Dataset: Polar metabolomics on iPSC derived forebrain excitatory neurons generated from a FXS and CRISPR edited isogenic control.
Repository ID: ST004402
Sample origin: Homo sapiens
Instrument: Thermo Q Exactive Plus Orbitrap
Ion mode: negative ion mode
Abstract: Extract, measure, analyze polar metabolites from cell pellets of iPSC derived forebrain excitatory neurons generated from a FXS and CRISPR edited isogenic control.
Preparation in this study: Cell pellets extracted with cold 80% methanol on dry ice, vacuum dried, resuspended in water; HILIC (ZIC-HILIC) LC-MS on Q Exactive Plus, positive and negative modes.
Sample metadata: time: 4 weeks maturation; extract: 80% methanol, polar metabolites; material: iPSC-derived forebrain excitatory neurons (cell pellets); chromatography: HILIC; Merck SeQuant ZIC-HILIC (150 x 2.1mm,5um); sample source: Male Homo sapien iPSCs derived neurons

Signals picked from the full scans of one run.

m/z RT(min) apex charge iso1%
165.018 2.40 7.4e4 - -
213.113 2.40 6.8e4 - -
71.012 2.40 6.1e4 - -
267.124 2.40 6.0e4 - -
173.117 2.40 5.6e4 - -
107.049 2.40 5.1e4 - -
788.545 2.40 4.2e4 - -
269.104 2.40 3.7e4 - -
255.088 2.40 3.7e4 - -
240.143 2.40 3.5e4 - -
245.139 2.41 5.9e4 - -
207.012 2.43 2.1e5 - -
100.998 2.43 8.3e4 - -
123.030 2.43 7.9e4 - -
164.057 2.43 6.9e4 - -
164.065 2.43 6.8e4 - -
136.014 2.43 6.3e4 - -
243.088 2.43 6.1e4 - -
155.045 2.43 5.3e4 - -
122.024 2.43 5.2e4 - -
257.103 2.43 4.3e4 - -
166.017 2.43 4.2e4 - -
257.139 2.43 6.1e4 - -
163.075 2.45 2.4e5 - -
195.066 2.45 1.2e5 - -
181.086 2.45 1.1e5 - -
214.109 2.45 7.9e4 - -
228.160 2.45 7.9e4 - -
182.963 2.45 7.8e4 - -
167.071 2.45 4.5e4 - -
447.130 2.46 1.2e5 1 27
431.229 2.46 4.0e4 - -
301.121 2.47 1.9e5 1 17
151.075 2.47 1.3e5 - -
154.086 2.47 9.2e4 - -
197.048 2.47 7.4e4 - -
169.086 2.47 7.0e4 - -
281.151 2.47 5.0e4 - -
289.130 2.47 4.7e4 - -
360.239 2.47 4.7e4 - -
121.003 2.47 4.3e4 - -
273.125 2.47 3.6e4 - -
231.124 2.47 3.5e4 - -
237.077 2.47 3.3e4 - -
415.068 2.47 3.2e4 - -
277.129 2.48 4.3e4 - -
117.020 2.50 2.3e5 - -
142.040 2.50 2.3e5 - -
199.097 2.50 1.6e5 - -
115.029 2.50 1.6e5 - -
903.465 2.50 1.4e5 - -
197.083 2.50 1.4e5 - -
157.086 2.50 1.4e5 - -
172.070 2.50 1.3e5 - -
236.093 2.50 1.2e5 - -
117.045 2.50 1.2e5 - -
187.097 2.50 1.1e5 - -
220.084 2.50 1.1e5 - -
219.088 2.50 1.1e5 - -
180.077 2.50 1.0e5 - -
95.060 2.50 1.0e5 - -
147.055 2.50 1.0e5 - -
246.100 2.50 1.0e5 - -
189.041 2.50 9.5e4 - -
231.088 2.50 9.4e4 - -
106.043 2.50 9.0e4 - -
202.109 2.50 8.8e4 - -
265.121 2.50 8.7e4 - -
238.085 2.50 8.4e4 - -
215.057 2.50 8.2e4 - -
176.093 2.50 8.1e4 - -
309.102 2.50 8.0e4 - -
231.100 2.50 7.9e4 - -
217.109 2.50 7.6e4 - -
174.041 2.50 7.5e4 - -
141.020 2.50 7.3e4 - -
226.084 2.50 7.2e4 - -
229.072 2.50 7.0e4 - -
208.062 2.50 6.9e4 - -
199.081 2.50 6.9e4 - -
145.086 2.50 6.8e4 - -
263.105 2.50 6.8e4 - -
138.019 2.50 6.0e4 - -
135.049 2.50 5.9e4 - -
554.219 2.50 5.9e4 1 36
244.120 2.50 5.8e4 - -
186.041 2.50 5.7e4 - -
205.109 2.50 5.5e4 - -
201.041 2.50 5.5e4 - -
215.105 2.50 5.5e4 - -
176.065 2.50 5.4e4 - -
96.044 2.50 5.4e4 - -
233.103 2.50 5.4e4 - -
280.095 2.50 5.3e4 - -
171.030 2.50 5.2e4 - -
192.066 2.50 5.0e4 - -
225.077 2.50 4.8e4 - -
256.121 2.50 4.8e4 - -
315.181 2.50 4.7e4 - -
337.116 2.50 4.6e4 - -
